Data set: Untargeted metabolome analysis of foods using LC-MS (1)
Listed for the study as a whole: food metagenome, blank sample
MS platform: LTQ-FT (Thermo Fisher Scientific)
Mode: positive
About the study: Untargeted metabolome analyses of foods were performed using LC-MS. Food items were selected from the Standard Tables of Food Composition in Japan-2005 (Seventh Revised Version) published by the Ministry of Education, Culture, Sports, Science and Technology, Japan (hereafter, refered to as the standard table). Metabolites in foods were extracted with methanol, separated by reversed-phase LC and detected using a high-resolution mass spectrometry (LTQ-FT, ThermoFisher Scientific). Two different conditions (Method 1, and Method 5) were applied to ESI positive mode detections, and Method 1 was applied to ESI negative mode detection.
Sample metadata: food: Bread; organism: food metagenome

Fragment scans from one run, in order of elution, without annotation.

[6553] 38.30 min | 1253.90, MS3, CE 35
463.908,"19"
554.627,"8"
650.544,"7"
789.599,"8"
807.001,"11"
918.224,"9"
936.581,"8"
987.285,"12"
1047.410,"15"
1067.860,"9"
1132.637,"24"
1156.222,"10"
1172.751,"8"
1195.473,"9"
1204.131,"100"
1235.576,"16"
1236.277,"35"
1236.956,"36"

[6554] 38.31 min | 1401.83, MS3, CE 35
547.144,"82"
658.114,"25"
707.699,"46"
793.509,"49"
806.635,"100"
958.142,"93"
1027.336,"14"
1073.521,"40"
1127.464,"25"
1245.455,"74"
1257.572,"37"
1283.874,"54"
1287.668,"44"
1293.644,"64"
1314.172,"46"
1383.935,"98"

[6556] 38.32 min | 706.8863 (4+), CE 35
647.938,"22"
665.818,"100"
750.936,"26"
821.085,"33"
863.754,"98"
887.545,"99"
1895.474,"16"
1900.073,"8"
1932.176,"14"
1961.592,"38"
1964.108,"20"
1973.816,"36"
1979.196,"21"
1981.811,"19"
1983.782,"8"
1993.382,"11"
1994.783,"7"
1996.147,"15"

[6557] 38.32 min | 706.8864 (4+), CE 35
647.870,"21"
648.586,"5"
665.877,"84"
676.592,"6"
751.110,"33"
820.977,"33"
863.868,"100"
887.501,"73"
888.450,"4"
1850.296,"7"
1893.122,"6"
1900.061,"8"
1963.018,"9"
1965.511,"6"
1967.020,"4"
1979.643,"40"
1994.144,"7"
1998.284,"16"

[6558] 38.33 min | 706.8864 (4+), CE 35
647.882,"35"
665.686,"69"
666.455,"8"
687.919,"6"
691.850,"8"
694.207,"9"
695.175,"10"
696.938,"13"
750.881,"35"
820.847,"35"
863.599,"100"
887.299,"85"
1919.912,"16"
1939.864,"22"
1955.565,"13"
1987.785,"8"
1995.796,"14"
1999.929,"7"

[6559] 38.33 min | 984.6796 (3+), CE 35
899.247,"17"
914.245,"16"
930.877,"19"
932.015,"24"
937.811,"46"
946.837,"49"
947.662,"18"
969.947,"50"
970.640,"38"
1348.400,"17"
1362.682,"40"
1370.707,"93"
1371.642,"100"
1372.773,"32"
1383.840,"41"
1384.904,"37"
1896.346,"53"
1998.327,"41"

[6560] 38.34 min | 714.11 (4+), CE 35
637.007,"6"
698.532,"8"
700.886,"11"
701.796,"6"
702.775,"15"
757.780,"25"
786.858,"5"
804.534,"5"
810.518,"21"
848.786,"25"
885.616,"5"
891.546,"100"
1857.123,"8"
1936.411,"6"
1940.785,"4"
1974.824,"18"
1977.147,"5"
1995.948,"5"

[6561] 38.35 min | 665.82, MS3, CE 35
339.169,"7"
361.674,"11"
407.562,"8"
420.204,"8"
518.715,"8"
563.508,"10"
587.946,"12"
589.999,"16"
599.938,"8"
607.916,"26"
612.134,"12"
615.832,"8"
620.325,"16"
623.310,"16"
640.853,"16"
643.566,"14"
648.060,"100"
652.851,"12"

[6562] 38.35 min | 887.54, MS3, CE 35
503.493,"23"
682.281,"33"
714.439,"21"
758.759,"36"
772.607,"26"
781.057,"22"
805.507,"25"
807.255,"29"
811.475,"24"
821.881,"47"
840.519,"23"
846.402,"42"
849.201,"45"
854.475,"100"
861.339,"29"
862.037,"33"
867.935,"36"
871.958,"27"

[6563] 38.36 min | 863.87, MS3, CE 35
530.651,"51"
583.807,"39"
588.425,"52"
682.259,"56"
747.608,"35"
752.356,"35"
762.005,"52"
771.753,"43"
778.228,"40"
787.714,"84"
798.478,"75"
807.638,"54"
811.840,"100"
820.348,"39"
825.787,"48"
830.701,"79"
839.434,"53"
848.659,"48"

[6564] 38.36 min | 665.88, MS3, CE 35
320.292,"21"
339.269,"18"
504.051,"19"
524.442,"26"
556.639,"29"
584.663,"37"
596.291,"40"
599.288,"29"
605.150,"26"
608.115,"54"
609.138,"80"
612.130,"60"
615.878,"100"
621.674,"31"
636.249,"52"
648.028,"54"
649.286,"83"
650.154,"31"

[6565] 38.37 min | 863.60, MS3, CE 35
400.526,"18"
524.408,"43"
643.330,"44"
659.286,"15"
708.176,"23"
757.358,"29"
763.352,"20"
787.051,"20"
792.358,"42"
798.400,"20"
799.182,"26"
804.786,"88"
830.608,"72"
831.377,"25"
839.047,"16"
845.800,"35"
851.743,"100"
853.087,"30"
